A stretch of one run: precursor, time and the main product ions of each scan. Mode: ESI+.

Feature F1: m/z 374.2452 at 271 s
ProductMz	67.060	79.060	81.076	91.060	93.075	95.091	105.075	107.090	109.106	119.090	121.106	123.122	131.090	133.106	135.122	137.138	145.105	147.122	149.137	151.116	157.108	159.121	161.137	163.116	163.153	173.136	187.152	211.152	243.214	247.173	261.190	261.225	279.235	295.212	313.222	355.266
height	170	175	672	215	318	999	199	510	851	521	568	276	251	499	604	211	374	585	311	143	132	404	429	175	141	240	190	244	142	349	142	418	444	344	460	363

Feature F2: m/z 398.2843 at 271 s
ProductMz	59.057	85.035	85.070	91.062	95.091	103.081	105.071	107.093	121.071	121.106	131.075	132.080	133.106	135.086	135.123	143.092	144.106	145.101	147.123	159.120	171.124	175.080	185.103	189.115	273.171	329.195	331.156	331.212	344.263	346.274	361.282	363.306	364.286	379.305	380.301	396.245
height	21	24	34	21	46	220	26	28	25	25	999	98	62	48	27	26	30	21	48	33	20	27	21	52	22	21	32	814	23	35	29	33	45	25	23	52

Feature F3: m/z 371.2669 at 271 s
ProductMz	79.061	81.076	91.060	93.075	95.090	105.075	107.090	109.107	119.091	121.106	123.086	123.122	131.089	133.107	135.123	145.107	147.121	149.137	157.107	159.122	161.137	173.137	185.136	187.152	199.153	211.152	213.166	247.173	259.174	261.226	279.234	295.211	313.221	353.251	355.266	356.270
height	318	446	274	416	999	387	860	707	835	725	276	346	302	618	571	591	678	260	367	762	466	486	266	400	379	649	246	747	229	400	415	440	466	444	840	227

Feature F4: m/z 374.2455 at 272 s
ProductMz	67.060	79.060	81.076	91.060	93.076	95.091	105.075	107.091	109.107	119.090	121.106	123.122	131.091	133.106	135.122	137.136	145.106	147.122	149.137	157.107	159.122	161.136	169.107	173.138	175.152	185.136	187.152	197.133	211.152	213.167	247.173	261.226	279.234	295.210	313.220	355.267
height	170	180	634	179	359	999	333	618	805	595	640	421	281	580	592	196	403	783	233	152	240	400	165	255	154	162	190	161	258	153	386	482	420	296	320	422

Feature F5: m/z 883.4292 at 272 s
ProductMz	137.065	179.074	201.058	250.148	267.174	291.068	293.152	297.120	298.110	315.137	316.139	323.094	324.098	325.098	347.162	411.195	420.146	421.177	422.162	423.166	437.172	438.178	439.188	440.191	441.194	493.199	494.202	589.255	590.258	591.264	615.235	616.237	617.250	618.254	619.257	620.259
height	40	12	25	66	54	35	14	12	40	119	23	697	153	21	14	17	15	17	136	37	38	15	468	138	17	107	30	185	80	14	60	29	999	421	84	12

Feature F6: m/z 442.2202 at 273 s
ProductMz	72.088	119.088	130.091	133.107	135.122	137.065	138.068	145.032	145.104	147.120	151.078	157.107	159.121	173.136	175.118	177.059	179.075	183.120	199.095	201.057	211.154	250.146	251.149	256.065	267.175	297.117	298.110	323.093	324.098	353.257	354.259	394.167	422.164	423.160	439.185	440.191
height	59	126	58	65	65	999	112	84	91	56	67	66	57	60	56	272	132	56	70	262	62	440	88	85	259	74	81	749	153	73	59	70	142	65	134	67

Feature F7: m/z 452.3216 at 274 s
ProductMz	95.091	107.090	110.076	121.107	131.090	133.105	135.121	137.064	145.106	149.137	156.081	157.085	157.104	159.121	161.137	171.121	173.136	187.152	201.169	213.168	228.053	253.199	254.202	255.212	271.209	281.232	287.202	395.295	396.301	397.311	406.309	407.309	408.323	413.309	415.322	450.299
height	110	108	999	101	86	100	87	208	224	93	833	91	107	158	123	112	89	120	93	141	88	381	123	116	210	86	94	153	108	185	576	174	149	86	174	217

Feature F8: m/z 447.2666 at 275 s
ProductMz	81.075	95.089	109.105	110.076	121.106	124.080	131.089	133.105	134.035	135.122	136.065	140.111	145.104	147.122	149.135	157.104	159.122	163.116	171.122	173.136	185.138	223.136	227.185	253.195	255.217	271.206	279.236	293.216	369.200	375.238	376.241	377.245	395.301	397.315	413.306	445.261
height	25	20	21	43	29	44	24	35	25	30	23	39	37	37	22	31	39	21	25	28	20	32	22	55	36	33	20	27	21	999	216	27	27	26	25	24

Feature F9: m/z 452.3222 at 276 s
ProductMz	107.091	109.106	110.077	119.091	121.106	133.106	135.121	137.065	145.105	147.121	156.082	157.106	159.120	161.137	171.121	173.136	185.135	187.152	199.151	213.168	225.166	227.178	239.183	241.198	253.197	255.215	271.208	281.228	339.271	397.311	398.319	406.308	407.309	415.322	416.325	450.297
height	179	165	999	163	249	153	195	154	206	254	875	177	237	175	179	184	148	145	157	240	146	154	145	175	378	293	250	210	242	592	163	554	170	323	187	191

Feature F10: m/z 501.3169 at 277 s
ProductMz	86.102	98.102	99.106	107.090	116.076	119.091	120.086	121.106	126.026	132.086	134.101	135.104	147.123	159.122	199.150	208.068	209.136	211.153	213.168	217.174	218.177	227.143	229.159	245.168	246.171	247.173	273.163	274.166	337.258	338.260	345.146	363.157	462.270	463.269	464.277	498.310
height	103	327	24	26	171	29	24	22	58	148	200	32	27	24	33	39	25	28	26	520	104	24	86	999	223	24	551	102	56	26	60	31	74	42	22	27

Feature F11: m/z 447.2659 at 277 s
ProductMz	107.090	110.078	119.091	121.106	123.086	124.081	131.091	133.104	134.032	135.121	136.066	137.065	140.112	145.106	147.121	151.116	156.082	157.107	159.119	165.095	171.120	173.135	187.154	213.167	253.198	255.215	269.195	271.209	283.206	375.238	376.242	379.304	389.250	397.315	413.305	445.255
height	52	47	41	45	37	67	38	38	31	46	44	42	44	59	40	39	62	36	50	35	31	45	39	30	62	40	28	55	29	999	240	34	63	41	29	35

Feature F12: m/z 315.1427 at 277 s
ProductMz	105.074	107.091	136.079	147.122	148.081	161.074	172.082	173.085	174.098	186.095	198.084	199.087	209.109	210.097	211.092	212.101	213.106	214.109	215.120	226.078	227.083	227.121	228.102	229.102	239.117	240.093	241.100	242.103	243.116	244.118	255.115	256.115	269.133	283.111	287.140	300.115
height	125	70	82	72	79	149	96	80	71	107	112	169	68	105	112	190	349	144	115	351	179	445	68	223	82	269	999	164	513	85	684	74	146	90	158	105

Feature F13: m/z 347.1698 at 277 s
ProductMz	95.091	107.091	120.086	121.106	122.064	147.119	159.122	161.137	172.077	187.088	198.084	209.113	210.094	211.099	212.101	213.104	225.074	226.078	227.080	227.121	229.101	230.105	238.088	240.093	241.100	242.104	243.104	253.197	255.116	256.119	257.121	268.088	283.110	284.115	285.120	315.138
height	24	23	22	20	23	21	38	21	19	19	45	34	38	21	65	184	31	324	64	146	122	21	20	247	999	118	28	22	434	63	19	42	636	75	21	23

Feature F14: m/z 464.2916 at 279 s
ProductMz	95.091	105.076	107.092	109.106	121.107	123.122	126.027	145.106	147.122	149.137	157.105	159.121	161.137	173.136	181.138	185.136	187.153	199.151	201.169	208.068	209.135	211.151	213.168	215.183	225.164	227.148	227.184	229.161	319.244	337.257	338.261	339.270	389.217	390.224	461.238	462.263
height	204	276	221	299	282	160	999	402	413	278	256	436	398	175	279	233	251	329	549	453	363	291	329	283	545	325	238	233	300	665	204	314	920	184	833	603

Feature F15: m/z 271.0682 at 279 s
ProductMz	81.076	91.059	119.054	131.051	131.092	135.124	145.033	149.028	153.023	169.073	185.071	195.058	197.065	215.075	225.058	227.168	243.067	253.056
height	115	180	122	180	119	182	259	250	560	199	141	160	155	999	119	124	908	273

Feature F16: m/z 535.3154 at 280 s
ProductMz	85.034	107.090	119.090	121.106	126.027	133.106	135.121	137.100	144.106	145.108	147.121	148.008	149.101	151.115	162.118	203.184	213.167	221.194	231.178	249.188	250.192	333.208	337.255	351.220	356.191	374.203	395.257	409.310	410.293	411.297	412.301	413.269	462.270	463.274	484.248	502.259
height	100	37	28	95	386	55	59	76	168	28	67	122	35	34	65	47	76	34	83	429	70	48	79	82	60	76	30	172	999	272	32	51	164	53	77	39

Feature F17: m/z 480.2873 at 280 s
ProductMz	107.091	121.106	126.027	133.104	135.121	147.121	149.136	159.120	161.136	175.152	177.133	185.138	189.168	199.152	201.168	208.068	209.135	213.167	215.183	227.148	271.144	288.132	299.145	319.247	321.260	330.162	331.167	337.256	339.270	358.155	359.163	360.167	462.271	463.275	464.287	465.288
height	109	157	695	131	185	161	124	166	202	117	153	113	99	115	315	307	105	153	167	133	116	103	192	108	150	135	290	259	298	734	999	105	304	122	417	121

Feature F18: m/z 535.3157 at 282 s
ProductMz	85.034	93.076	95.091	107.091	119.091	121.105	126.027	133.106	135.122	137.101	144.107	147.122	148.009	149.101	151.116	162.118	203.183	213.167	221.193	231.179	249.189	250.193	333.213	337.256	351.220	356.191	374.203	409.310	410.293	411.296	412.299	413.268	462.268	463.288	464.289	484.250
height	121	39	39	40	52	132	476	57	65	82	137	127	93	47	38	63	60	92	44	111	386	73	40	61	61	73	80	195	999	275	40	42	108	217	57	46

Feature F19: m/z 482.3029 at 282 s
ProductMz	95.092	119.091	121.106	126.027	133.107	135.121	145.106	147.121	149.137	159.122	161.137	175.117	175.152	177.131	199.151	201.168	208.068	213.168	215.182	227.185	229.163	299.143	321.259	330.160	331.167	337.253	339.273	353.252	358.155	359.162	360.166	368.186	371.261	464.287	465.291	480.262
height	60	61	77	325	84	75	92	132	60	95	150	72	90	62	68	197	186	80	132	58	61	216	65	137	309	78	179	190	762	999	224	64	319	292	119	86

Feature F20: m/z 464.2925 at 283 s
ProductMz	86.102	107.091	109.107	119.088	121.108	126.027	130.055	133.106	145.107	147.120	159.121	161.138	163.152	173.138	175.154	187.153	199.152	201.166	208.068	211.155	213.168	215.186	225.167	227.183	243.217	253.201	321.257	331.208	337.257	339.270	389.216	390.220	461.240	462.243	462.306	464.287
height	94	146	123	104	215	383	99	215	230	166	224	246	92	117	120	97	174	244	133	95	112	215	99	109	94	140	95	148	259	119	800	226	999	276	92	217

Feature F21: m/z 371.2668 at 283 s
ProductMz	95.091	101.065	105.075	107.091	109.106	119.090	121.107	131.090	133.105	135.121	143.090	145.106	147.122	157.106	159.121	160.126	161.136	171.121	173.137	183.122	185.137	187.152	197.137	199.153	211.152	213.169	225.166	237.167	239.183	245.156	259.173	261.188	335.241	353.251	354.256	355.263
height	209	142	240	258	169	275	189	261	258	155	183	389	337	302	556	134	212	261	172	168	259	161	226	289	216	271	146	161	160	232	338	160	289	999	251	217

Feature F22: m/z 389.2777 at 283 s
ProductMz	93.075	95.091	105.074	107.091	109.107	119.091	121.107	131.088	133.106	143.089	145.106	147.122	157.106	159.121	171.122	173.136	183.122	185.136	197.137	199.153	209.136	211.152	227.147	239.184	241.161	245.158	252.191	255.180	259.174	265.201	335.240	353.249	354.251	369.248	371.260	372.264
height	124	125	127	187	125	114	131	116	166	102	278	179	175	354	155	167	100	176	201	100	101	155	130	114	120	212	217	112	319	103	224	829	206	100	999	289

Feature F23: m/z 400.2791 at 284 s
ProductMz	85.034	91.060	95.091	105.076	107.054	107.091	109.105	117.077	119.091	131.053	133.105	135.086	137.101	144.106	145.108	147.121	157.108	159.086	159.122	161.138	175.116	175.152	176.154	185.136	193.162	203.147	221.157	222.162	225.131	228.053	272.131	323.189	331.214	366.300	381.314	400.274
height	728	114	166	106	121	182	149	109	236	142	162	116	182	202	132	149	75	94	134	172	96	298	76	300	83	428	466	101	86	83	84	117	181	75	98	999

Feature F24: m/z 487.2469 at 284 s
ProductMz	107.091	109.107	119.090	123.085	133.106	135.121	145.106	147.121	157.106	159.122	173.137	182.085	185.137	197.136	199.152	211.150	215.147	223.151	225.170	229.164	245.154	252.188	253.197	259.172	283.209	295.171	301.223	335.240	336.246	353.250	354.252	359.168	371.261	372.265	373.266	419.262
height	24	22	20	24	33	23	49	38	33	45	30	20	25	22	24	34	28	20	29	46	28	22	22	59	28	22	31	107	31	361	95	25	999	274	34	38

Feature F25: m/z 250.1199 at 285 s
ProductMz	69.079	91.061	107.042	109.057	134.051	135.055	140.032	152.060	165.027	167.030	182.054	183.057	184.051	194.053	196.049
height	20	14	20	17	444	15	14	47	162	59	999	59	46	89	14

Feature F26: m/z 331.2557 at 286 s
ProductMz	81.078	95.091	105.075	107.090	109.106	119.092	121.107	123.124	131.092	133.105	135.086	135.121	145.106	148.078	149.141	161.136	178.029	227.122	242.061	255.115	258.054	259.207	270.055	271.060	273.045	286.050	287.059	288.063	298.049	299.059	301.039	302.044	313.041	315.054	316.059	317.062
height	18	23	19	22	14	31	27	16	23	27	21	25	19	15	15	22	12	30	56	15	42	14	353	51	47	144	137	25	21	31	47	41	19	999	334	74

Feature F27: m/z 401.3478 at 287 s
ProductMz	69.075	72.088	93.077	95.092	105.075	107.091	109.107	119.088	121.107	123.085	131.092	133.105	135.120	145.106	149.099	173.135	191.088	197.136	224.167	228.162	242.175	259.203	260.209	267.237	331.209	348.291	349.299	365.323	366.303	367.310	381.312	382.298	383.330	384.317	385.318	399.276
height	95	218	152	130	116	173	226	105	187	100	115	105	109	101	98	103	98	109	102	183	226	141	108	131	151	485	177	229	999	198	112	107	593	266	131	107

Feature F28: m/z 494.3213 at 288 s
ProductMz	107.091	109.106	121.106	126.026	134.065	135.121	136.081	145.068	147.122	149.101	151.117	157.069	159.086	159.123	163.116	165.061	174.096	227.148	245.157	258.189	287.167	304.196	312.200	313.192	314.185	323.166	330.210	331.084	331.210	355.262	367.133	368.136	376.215	395.260	397.276	412.290
height	134	182	133	151	142	148	225	136	168	190	205	184	110	116	166	149	192	170	277	205	439	182	999	371	149	113	476	496	156	113	354	183	338	125	268	181

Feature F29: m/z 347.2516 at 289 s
ProductMz	79.061	81.076	93.075	95.091	97.107	105.075	107.091	109.107	119.090	121.106	123.122	131.090	133.106	135.086	135.121	139.116	145.106	147.121	149.101	149.137	151.116	153.094	155.111	159.121	163.117	167.110	173.133	177.133	229.198	247.208	257.194	265.220	275.203	276.208	293.214	294.217
height	78	162	149	288	76	82	178	244	112	289	83	117	217	80	133	137	155	167	145	109	71	64	89	149	96	67	106	85	71	170	103	252	559	80	999	144

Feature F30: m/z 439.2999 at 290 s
ProductMz	85.034	95.090	103.081	107.091	109.108	117.096	123.049	124.052	131.075	132.078	135.121	137.063	144.106	145.105	147.120	149.066	149.138	160.125	163.080	171.120	173.137	216.186	231.117	249.188	250.193	254.203	277.184	278.186	282.232	315.165	379.214	382.321	400.331	401.239	419.250	437.252
height	345	47	203	52	45	65	766	60	999	57	63	60	95	73	44	49	47	42	80	38	45	34	60	161	46	69	650	121	49	39	104	96	72	37	65	63

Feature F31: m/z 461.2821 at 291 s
ProductMz	331.213	389.253	390.257	391.258
height	18	999	218	32

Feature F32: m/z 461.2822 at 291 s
ProductMz	331.211	389.254	390.257	391.260
height	20	999	207	30

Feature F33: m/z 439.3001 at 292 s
ProductMz	85.034	85.071	103.080	104.085	107.090	117.096	119.090	121.105	123.049	131.075	132.079	137.064	144.049	145.052	145.105	147.122	149.101	151.081	157.104	159.121	160.123	171.122	183.124	231.114	249.186	253.199	254.202	277.186	282.234	308.070	351.093	382.321	383.324	400.332	419.247	437.258
height	48	58	258	26	46	47	32	26	92	999	69	155	184	33	31	61	33	42	34	48	35	27	27	38	30	42	50	96	43	40	32	91	29	105	31	30

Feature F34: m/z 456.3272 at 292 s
ProductMz	103.081	107.091	110.076	117.096	131.075	132.079	145.107	149.103	156.082	157.107	175.137	189.118	309.084	327.104	331.209	351.188	369.199	389.254	408.323	453.316	454.332
height	95	15	22	38	486	40	14	22	37	12	15	20	11	11	22	36	21	999	12	11	67

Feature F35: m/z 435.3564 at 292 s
ProductMz	95.092	103.080	107.090	109.106	119.090	121.106	131.075	133.105	135.122	143.091	144.049	145.106	146.031	147.122	157.107	159.121	161.135	171.121	173.137	187.154	199.152	201.170	211.151	213.168	215.183	227.183	253.198	254.203	255.214	271.209	281.229	282.235	381.318	382.323	399.325	400.331
height	149	302	239	226	190	177	682	146	181	135	473	370	146	316	159	275	148	158	287	156	224	186	161	214	223	292	730	149	290	279	404	138	999	421	425	159

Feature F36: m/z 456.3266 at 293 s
ProductMz	59.056	85.070	95.089	99.085	103.080	109.108	110.076	116.076	117.097	119.092	131.075	132.078	145.106	149.098	156.081	159.120	171.118	175.138	189.120	309.092	331.212	333.173	351.188	352.189	369.199	370.202	371.208	389.171	389.253	454.328
height	12	11	11	11	98	13	13	11	20	10	468	25	17	12	13	17	11	14	17	30	23	16	33	13	24	11	16	13	999	30

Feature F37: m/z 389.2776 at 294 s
ProductMz	105.076	107.090	109.106	119.091	121.105	133.106	135.122	145.106	147.121	149.101	157.106	159.122	161.138	171.122	173.137	175.151	185.137	197.136	199.154	201.168	207.142	211.152	213.168	225.168	227.147	229.162	245.156	247.171	261.192	335.240	337.254	353.252	355.266	371.213	371.260	373.278
height	304	303	179	232	147	367	289	398	556	177	280	406	409	143	184	169	168	212	201	140	198	208	255	149	215	193	168	235	166	276	195	440	999	228	187	142

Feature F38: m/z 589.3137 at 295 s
ProductMz	297.125	299.142	300.145	301.157	333.185	334.190	343.168	344.172	346.194	347.199	348.210	349.213	392.199	393.203	404.201	405.206	406.214	407.219	420.230	421.238	422.241	447.217	448.221	450.207	462.203	463.208	464.219	465.132	465.227	466.131	466.234	467.238	468.241	571.292	572.280	586.273
height	12	211	42	40	54	13	281	63	102	26	195	52	134	27	11	58	172	45	16	218	61	74	29	13	25	34	999	11	915	12	960	222	27	22	18	12

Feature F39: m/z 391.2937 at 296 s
ProductMz	93.076	95.091	105.075	107.091	119.091	121.106	131.090	133.106	135.122	145.105	147.121	157.106	159.121	161.137	171.120	173.136	175.152	185.136	187.151	193.125	199.152	207.142	211.152	213.167	225.166	229.161	231.178	245.158	247.173	259.174	261.189	337.256	353.250	355.266	356.269	373.276
height	131	123	235	302	407	188	156	475	162	398	766	164	378	557	122	145	189	163	176	155	216	347	176	212	145	130	193	153	373	183	392	147	170	999	243	383

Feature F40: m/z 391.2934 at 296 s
ProductMz	93.075	95.091	105.075	107.090	109.106	119.090	121.105	131.090	133.106	135.121	145.105	147.122	149.101	157.106	159.121	161.137	171.121	173.137	175.153	185.135	187.151	199.152	201.169	207.142	211.152	213.166	225.168	231.178	245.157	247.173	259.173	261.188	353.251	355.265	356.271	373.278
height	186	215	303	342	132	440	207	128	463	204	461	812	141	211	422	455	172	155	145	153	198	224	126	406	268	323	177	147	139	377	174	301	388	999	178	284

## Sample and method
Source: Mus musculus
MS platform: impact
Infection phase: post
Health: healthy
Method: LC-MS C18 positive ESI, maXis Impact
Time: day 21 post-infection
Latitude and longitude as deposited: 32.84 N, 117.26 W
Material: feces
Treatment: uninfected control
Extract: 50% methanol
Keywords: Chagas, fecal, Trypanosoma cruzi
